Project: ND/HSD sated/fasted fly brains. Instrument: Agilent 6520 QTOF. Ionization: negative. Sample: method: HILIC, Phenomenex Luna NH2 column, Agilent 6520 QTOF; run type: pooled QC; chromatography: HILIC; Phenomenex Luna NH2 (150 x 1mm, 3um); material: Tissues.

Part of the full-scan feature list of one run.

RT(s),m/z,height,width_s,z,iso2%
228,121.032,7.1e2,15,-,-
229,216.037,9.6e2,22,-,-
230,177.043,1.3e3,28,-,-
230,497.312,8.1e2,18,-,-
232,527.325,1.2e3,19,-,-
233,704.558,2.2e3,20,1,-
233,424.244,1.9e3,15,-,-
233,258.920,1.3e3,18,-,-
233,242.077,1.1e3,24,-,-
233,396.249,9.7e2,9,-,-
234,479.482,1.4e3,16,-,-
234,194.939,1.0e3,18,-,-
234,208.935,9.5e2,12,-,-
234,212.076,7.0e2,52,-,-
235,483.300,1.7e3,19,-,-
235,784.540,8.6e2,10,-,-
236,659.247,2.0e3,16,1,-
236,421.400,1.0e3,8,-,-
236,285.043,9.3e2,7,-,-
236,971.574,7.6e2,12,-,-
237,465.461,1.1e3,9,-,-
237,571.348,8.5e2,13,-,-
237,480.485,7.0e2,18,-,-
238,177.039,7.9e2,8,-,-
240,452.453,1.7e3,16,-,-
241,377.233,1.2e3,17,-,-
241,571.357,7.2e2,6,-,-
241,756.587,7.1e2,21,-,-
242,775.541,2.2e3,18,-,-
242,437.435,2.1e3,12,-,-
242,209.070,7.4e2,5,-,-
243,247.048,1.2e3,7,-,-
243,368.975,9.9e2,17,-,-
243,529.308,7.7e2,5,-,-
243,150.935,7.2e2,20,-,-
243,475.349,7.2e2,17,-,-
244,250.144,1.1e3,15,-,-
244,601.360,9.3e2,20,1,-
244,292.892,8.0e2,30,-,-
245,712.487,1.8e3,7,-,-
245,557.337,1.6e3,18,-,-
245,689.544,1.0e3,39,-,-
246,368.222,1.0e3,10,-,-
246,367.106,8.4e2,29,-,-
247,718.509,1.5e3,16,-,-
247,179.055,1.2e3,7,-,-
248,467.144,1.3e3,15,-,-
249,412.244,1.2e3,16,-,-
250,768.491,2.3e3,16,-,-
250,324.192,1.4e3,13,-,-
250,435.082,7.3e2,19,-,-
251,499.293,1.9e3,17,-,-
251,421.404,1.5e3,19,1,-
251,437.428,1.3e3,4,-,-
251,411.385,1.1e3,14,-,-
251,543.321,1.1e3,19,1,-
252,171.138,1.4e3,140,-,-
252,367.110,8.6e2,6,-,-
252,727.997,8.3e2,8,-,-
252,617.355,7.6e2,20,-,-
253,741.522,2.5e3,67,-,-
253,442.255,1.9e3,15,-,-
253,529.305,1.8e3,16,-,-
253,573.330,1.6e3,15,-,-
253,587.343,8.6e2,23,-,-
253,209.071,7.6e2,9,-,-
255,969.002,8.7e2,64,-,-
256,156.946,9.7e2,60,-,-
256,177.042,9.4e2,8,-,-
256,292.888,7.5e2,6,-,-
257,285.045,1.3e3,48,-,-
257,513.164,1.2e3,18,1,-
257,419.388,7.3e2,17,-,-
258,437.404,1.6e3,12,1,-
258,85.029,1.1e3,14,-,-
258,270.878,7.8e2,15,-,-
258,121.029,7.6e2,37,-,-
260,174.955,1.4e3,23,-,-
260,607.262,1.0e3,16,-,-
261,691.977,1.6e3,24,-,-
261,439.380,8.1e2,15,-,-
261,816.572,7.3e2,35,-,-
262,547.421,1.1e3,18,1,-
262,194.935,8.1e2,8,-,-
263,307.191,8.5e2,5,-,-
264,383.355,1.8e3,17,-,-
264,463.347,1.3e3,18,-,-
264,342.110,9.2e2,14,-,-
265,432.275,9.4e2,18,-,-
266,233.044,9.4e2,39,-,-
266,818.571,7.0e2,40,-,-
267,366.344,7.5e2,18,-,-
268,477.165,1.6e3,20,-,-
269,715.525,1.2e3,7,-,-
270,365.343,2.3e3,16,-,-
270,113.024,1.8e3,64,-,-
270,667.299,1.4e3,17,-,-
270,286.103,8.0e2,6,-,-
271,258.922,1.2e3,33,-,-
271,691.973,1.0e3,24,-,-
271,120.038,9.1e2,37,-,-
271,271.083,8.8e2,35,-,-
271,756.585,7.4e2,30,-,-
272,177.041,1.3e3,45,-,-
272,411.238,9.6e2,8,-,-
272,225.078,8.0e2,33,-,-
272,435.082,7.9e2,14,-,-
273,193.054,2.0e3,273,-,-
273,174.954,1.7e3,12,-,-
273,409.372,1.6e3,12,1,-
273,417.073,1.0e3,79,-,-
273,1034.990,8.6e2,58,-,-
274,653.288,2.0e3,25,1,-
274,89.025,1.9e3,70,-,-
274,367.105,1.2e3,25,-,-
274,205.161,7.8e2,25,-,-
274,199.169,7.5e2,24,-,-
274,143.033,7.3e2,20,-,-
275,179.056,2.3e3,48,-,-
275,323.181,1.2e3,7,-,-
275,209.069,9.2e2,11,-,-
276,283.030,1.3e3,81,-,-
277,435.315,1.3e3,16,1,-
277,176.982,9.9e2,75,-,-
277,233.047,8.7e2,20,-,-
277,519.389,8.5e2,20,-,-
278,361.007,1.7e3,59,-,-
278,184.017,9.9e2,27,-,-
278,818.573,8.5e2,31,-,-
278,969.003,7.8e2,14,-,-
278,660.511,7.1e2,25,-,-
279,291.198,9.4e2,12,-,-
279,337.192,9.3e2,14,-,-
280,688.539,1.2e3,18,-,-
281,337.310,1.3e3,23,-,-
281,292.894,7.1e2,9,-,-
281,134.972,7.0e2,19,-,-
282,157.036,1.3e3,10,-,-
282,258.919,1.3e3,11,-,-
282,209.068,8.5e2,8,-,-
283,367.107,1.0e3,17,-,-
283,689.549,7.1e2,38,-,-
284,292.890,9.2e2,54,-,-
285,471.115,2.3e3,22,1,-
285,253.019,9.5e2,62,-,-
286,478.297,7.6e2,11,-,-
287,323.171,1.6e3,18,-,-
287,249.030,1.1e3,4,-,-
287,304.205,1.1e3,11,-,-
287,816.572,7.6e2,36,-,-
288,210.919,9.6e2,10,-,-
289,617.285,2.3e3,25,1,-
289,639.269,1.7e3,18,1,-
289,271.085,8.4e2,22,-,-
290,450.135,1.6e3,25,-,-
290,451.134,1.2e3,23,1,-
291,212.083,9.4e2,33,-,-
292,744.550,2.1e3,55,-,-
292,455.227,8.0e2,7,-,-
293,688.539,1.0e3,23,-,-
293,248.051,9.1e2,13,-,-
293,227.202,8.1e2,10,-,-
293,71.014,7.0e2,12,-,-
294,745.540,1.1e3,22,-,-
294,407.284,7.5e2,20,-,-
294,270.883,7.0e2,8,-,-
295,258.920,1.5e3,35,-,-
295,233.043,8.4e2,19,-,-
298,309.159,2.2e3,15,-,-
298,653.285,9.1e2,20,-,-
298,199.169,8.9e2,23,-,-
298,286.911,7.5e2,38,-,-
299,174.955,1.3e3,118,-,-
300,463.327,1.4e3,24,-,-
300,336.897,1.3e3,136,-,-
301,232.923,2.1e3,52,-,-
301,715.514,1.6e3,43,-,-
301,186.973,7.9e2,28,-,-
302,155.946,1.0e3,35,-,-
302,969.008,8.0e2,20,-,-
302,471.119,7.4e2,16,-,-
303,210.921,1.2e3,36,-,-
303,713.493,6.9e2,29,-,-
304,116.963,1.4e3,46,-,-
304,209.081,1.4e3,15,-,-
305,307.263,1.4e3,23,-,-
305,286.273,1.2e3,20,-,-
306,376.216,1.3e3,20,-,-
306,233.046,9.6e2,37,-,-
306,417.208,7.9e2,10,-,-
306,382.245,7.8e2,12,-,-
307,367.246,1.5e3,18,-,-
307,295.263,1.3e3,20,-,-
307,495.334,1.1e3,21,1,-
308,247.043,2.2e3,63,-,-
308,509.350,1.1e3,18,-,-
309,625.380,8.6e2,27,-,-
309,745.541,7.3e2,14,-,-
310,401.230,1.2e3,23,-,-
310,457.229,9.8e2,23,-,-
